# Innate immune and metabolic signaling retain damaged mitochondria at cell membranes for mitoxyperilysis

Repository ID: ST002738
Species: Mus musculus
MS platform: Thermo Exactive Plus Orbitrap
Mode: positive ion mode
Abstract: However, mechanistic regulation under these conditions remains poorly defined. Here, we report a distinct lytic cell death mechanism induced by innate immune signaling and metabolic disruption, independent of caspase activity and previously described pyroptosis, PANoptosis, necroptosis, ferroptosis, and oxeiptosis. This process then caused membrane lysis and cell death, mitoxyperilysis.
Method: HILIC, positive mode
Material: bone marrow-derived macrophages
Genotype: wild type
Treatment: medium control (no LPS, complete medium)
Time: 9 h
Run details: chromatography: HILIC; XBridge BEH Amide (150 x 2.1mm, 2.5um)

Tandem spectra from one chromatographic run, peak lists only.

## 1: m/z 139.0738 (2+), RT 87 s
57.021; 5
70.065; 20
81.070; 10
84.081; 7
94.065; 5
96.081; 23
97.076; 100
98.047; 31
98.096; 75
110.084; 11
111.092; 82
122.096; 15
124.099; 12
139.074; 6

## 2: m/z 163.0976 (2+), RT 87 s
54.034; 100
55.055; 4
57.070; 14
81.045; 77
82.053; 3
89.060; 14
101.096; 2
107.070; 2
122.047; 4
122.071; 62
123.079; 4
136.087; 4
140.082; 6
163.098; 36

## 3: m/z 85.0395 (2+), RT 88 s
68.050; 1
85.040; 100

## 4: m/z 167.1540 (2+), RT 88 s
122.096; 6
124.112; 4
125.082; 100
125.107; 5
150.128; 3
167.154; 23

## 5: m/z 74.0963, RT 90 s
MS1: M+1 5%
74.096; 100

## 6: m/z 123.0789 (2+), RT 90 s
82.052; 100
123.079; 5

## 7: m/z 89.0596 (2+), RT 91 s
53.059; 3
53.277; 3
58.029; 4
60.822; 3
64.124; 3
71.068; 4
72.044; 15
72.081; 16
75.216; 3
78.687; 4
82.336; 4
84.614; 4
89.060; 100
91.623; 5

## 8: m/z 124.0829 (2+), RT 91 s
82.052; 1
83.024; 1
83.056; 1
83.060; 5
124.087; 100

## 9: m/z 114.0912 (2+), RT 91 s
55.055; 4
58.065; 14
69.070; 2
70.065; 20
71.069; 9
72.081; 84
74.047; 3
79.054; 2
86.060; 26
86.096; 8
96.081; 5
97.065; 2
97.084; 14
114.091; 100

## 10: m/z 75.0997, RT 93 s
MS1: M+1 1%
75.055; 1
75.100; 100

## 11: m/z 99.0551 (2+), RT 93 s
56.050; 6
57.045; 23
57.058; 4
58.029; 51
58.053; 5
58.065; 3
71.060; 4
71.068; 3
72.044; 24
81.070; 6
82.042; 3
82.048; 14
82.065; 3
99.055; 100

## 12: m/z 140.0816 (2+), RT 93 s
57.045; 6
58.029; 100
70.065; 2
72.081; 3
81.021; 7
97.076; 3
98.071; 28
98.079; 4
98.096; 4
99.055; 43
99.100; 3
112.095; 4
122.071; 15
140.082; 35

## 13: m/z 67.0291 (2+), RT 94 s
67.029; 100
67.054; 1

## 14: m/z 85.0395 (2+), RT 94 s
85.040; 100
85.076; 2

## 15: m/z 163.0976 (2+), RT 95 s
54.034; 100
55.055; 4
57.070; 11
81.045; 72
82.053; 5
89.060; 9
101.096; 3
107.070; 2
122.071; 65
123.079; 4
136.087; 5
140.082; 6
163.098; 36

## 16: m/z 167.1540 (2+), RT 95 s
70.065; 2
96.081; 4
122.096; 10
124.112; 7
125.082; 100
125.107; 9
150.128; 4
167.154; 43

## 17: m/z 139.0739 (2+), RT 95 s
57.021; 5
70.065; 19
81.070; 10
84.081; 8
94.065; 5
96.081; 23
97.076; 100
98.047; 26
98.096; 67
110.084; 11
111.092; 78
122.096; 16
124.099; 12
139.075; 6

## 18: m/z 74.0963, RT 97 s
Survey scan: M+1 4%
74.096; 100

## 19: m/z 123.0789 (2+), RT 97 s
82.052; 100
123.079; 6

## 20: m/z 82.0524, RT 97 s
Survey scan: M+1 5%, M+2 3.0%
52.004; 5
54.034; 30
55.037; 59
67.029; 12
82.053; 100

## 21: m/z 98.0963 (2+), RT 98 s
54.034; 22
55.055; 5
56.037; 5
56.050; 18
57.021; 4
57.045; 29
69.057; 3
70.065; 27
71.060; 4
81.045; 86
81.070; 5
98.096; 100

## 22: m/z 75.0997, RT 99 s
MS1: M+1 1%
75.055; 1
75.100; 100

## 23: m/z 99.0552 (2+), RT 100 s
55.038; 3
56.050; 8
57.045; 25
57.058; 4
58.029; 40
58.053; 5
58.065; 4
71.060; 3
71.068; 4
72.044; 21
81.070; 4
82.048; 16
82.065; 4
99.055; 100

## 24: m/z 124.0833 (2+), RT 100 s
82.053; 1
83.024; 1
83.056; 2
83.060; 5
124.087; 100

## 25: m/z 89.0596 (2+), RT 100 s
50.145; 2
55.767; 2
56.249; 2
57.268; 2
58.029; 3
60.203; 2
62.801; 2
64.040; 2
71.069; 11
72.044; 19
72.081; 3
89.060; 100
98.073; 3

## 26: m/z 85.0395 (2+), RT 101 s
85.040; 100
85.076; 1

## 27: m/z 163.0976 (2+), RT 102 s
54.034; 100
55.054; 4
57.070; 12
81.045; 75
82.052; 4
89.060; 13
101.096; 3
107.070; 3
122.071; 64
123.079; 3
136.087; 4
140.082; 4
163.098; 36

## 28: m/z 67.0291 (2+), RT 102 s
67.029; 100
67.054; 1

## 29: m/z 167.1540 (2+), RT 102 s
70.065; 2
96.081; 4
122.096; 10
124.112; 8
125.082; 100
125.107; 9
150.128; 5
167.154; 44

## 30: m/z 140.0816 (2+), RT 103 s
57.045; 6
58.029; 100
70.065; 3
72.081; 3
81.021; 10
96.081; 2
97.076; 3
98.071; 39
98.096; 3
99.055; 44
99.100; 3
112.095; 4
122.071; 17
140.082; 38
